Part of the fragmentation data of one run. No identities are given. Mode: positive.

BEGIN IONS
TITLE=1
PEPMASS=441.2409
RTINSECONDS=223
441.2404 100
439.2241 4
424.2347 1
423.2281 3
382.2216 2
381.2194 5
380.2411 15
379.2383 53
377.2207 2
339.2040 3
298.1989 1
297.1921 6
293.1998 1
279.1792 3
244.1755 1
198.1685 3
189.1470 2
185.0229 2
147.0947 1
139.0897 1
119.0612 1
110.0461 1
END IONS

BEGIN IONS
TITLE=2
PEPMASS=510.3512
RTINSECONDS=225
467.3629 33
466.3582 100
449.3518 28
448.3492 94
434.3307 14
433.3254 32
432.3161 5
418.3040 9
408.2878 15
407.2843 65
406.2982 6
389.2714 10
340.2751 26
340.1786 39
322.1697 13
186.1675 21
168.1548 25
157.0683 5
120.0569 6
118.0621 6
111.0554 7
111.0300 55
END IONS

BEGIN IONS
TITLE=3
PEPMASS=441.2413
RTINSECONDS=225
441.2404 35
439.2260 14
379.2402 11
377.2204 6
296.1848 5
272.1711 4
271.1592 13
270.1573 100
224.1510 8
206.1373 6
198.1664 5
189.1437 9
168.0460 7
164.1227 5
142.0273 8
139.1110 5
133.0775 5
120.0573 5
114.0297 4
109.0741 4
102.0292 4
86.0678 5
END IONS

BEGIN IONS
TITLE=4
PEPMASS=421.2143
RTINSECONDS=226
421.2138 23
408.1324 3
405.2176 3
393.1091 4
363.1342 2
362.1563 2
361.2267 2
361.1537 16
359.2100 4
279.1077 3
259.1528 6
239.1132 4
225.0934 2
224.0884 10
212.0835 7
211.0801 32
197.0625 3
196.0551 8
185.0232 17
153.0357 9
152.0352 100
135.0068 3
END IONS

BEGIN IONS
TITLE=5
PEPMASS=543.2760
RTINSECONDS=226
543.2745 100
541.2749 12
540.3670 4
540.2977 6
526.3500 4
525.2665 6
523.2667 5
500.3108 9
482.2745 6
481.2746 27
463.2604 5
457.2051 6
419.2717 7
413.2703 3
412.2669 10
382.2195 6
381.2186 29
363.2083 9
319.2128 7
185.0246 12
143.0038 5
140.0479 5
END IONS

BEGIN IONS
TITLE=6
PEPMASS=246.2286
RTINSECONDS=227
246.2280 50
243.1706 7
228.2187 16
198.1058 50
192.9846 9
189.1186 19
147.0702 13
139.0275 100
133.0550 8
131.0630 13
121.0778 14
121.0541 16
121.0152 73
106.0616 9
97.0731 8
97.0134 35
95.0591 12
95.0334 41
93.0445 15
93.0164 9
88.0491 7
69.0387 7
END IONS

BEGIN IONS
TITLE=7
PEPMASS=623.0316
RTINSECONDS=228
623.0317 100
621.3176 5
558.0162 27
541.0085 9
540.0038 85
477.9862 28
475.9906 18
457.9807 4
455.9835 15
415.9669 11
413.9720 11
395.9568 4
393.9643 14
373.9580 4
351.9526 7
331.9438 8
289.9327 5
END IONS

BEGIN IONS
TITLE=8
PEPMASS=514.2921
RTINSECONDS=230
514.2937 25
512.3011 22
435.2833 34
417.2753 17
302.1707 25
301.1694 100
271.1553 24
253.1469 20
249.1344 32
213.1108 17
199.0939 18
198.1062 48
175.0920 20
173.0766 17
161.0748 27
154.1125 60
147.0952 17
145.0792 19
123.0561 20
121.0768 17
119.0611 21
109.0754 18
END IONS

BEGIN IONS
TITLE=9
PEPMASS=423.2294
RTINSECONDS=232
423.2301 4
421.2586 4
421.2148 1
420.2541 5
403.2462 7
402.2436 11
185.0243 1
153.0372 11
152.0354 100
135.0070 6
111.0551 1
110.0094 1
83.0569 1
END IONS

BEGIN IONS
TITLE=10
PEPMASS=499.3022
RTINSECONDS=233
463.2810 67
445.2678 73
301.1693 67
285.1731 51
283.1573 100
265.1458 50
249.1346 92
215.0902 47
213.1109 44
205.0690 50
203.0890 44
199.0945 53
189.0728 51
185.0780 66
173.0768 53
165.0712 47
161.0752 78
159.0596 52
145.0801 49
137.0741 51
123.0559 74
95.0586 63
END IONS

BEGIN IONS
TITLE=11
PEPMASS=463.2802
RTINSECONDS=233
463.2802 97
445.2711 52
417.2731 47
349.2051 63
331.1928 36
323.1917 40
311.1898 38
305.1823 35
291.1608 36
251.1294 47
237.1122 43
231.1235 50
213.1104 51
211.0956 43
199.0931 63
185.0773 36
171.0984 39
152.0354 100
133.0777 42
123.0567 40
107.0595 47
95.0588 65
END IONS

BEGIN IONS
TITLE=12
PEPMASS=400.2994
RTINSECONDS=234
398.2823 2
272.1727 9
230.1605 4
229.1837 12
228.1805 100
227.1955 7
226.1643 7
211.1711 1
210.1688 5
208.1532 1
200.1471 6
183.1755 10
182.1714 58
172.1129 6
140.1190 1
126.1044 2
121.0775 2
114.1007 2
98.0325 3
88.0103 1
86.0679 3
86.0315 3
END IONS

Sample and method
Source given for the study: Several mushrooms species
Mass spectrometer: impact HD
Setting: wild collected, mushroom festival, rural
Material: mushroom fruiting body tissue
Extract: methanol
Dataset: Mount Pisgah Mushrooms 2019 Samples
Keywords: Mushrooms, Mount Pisgah
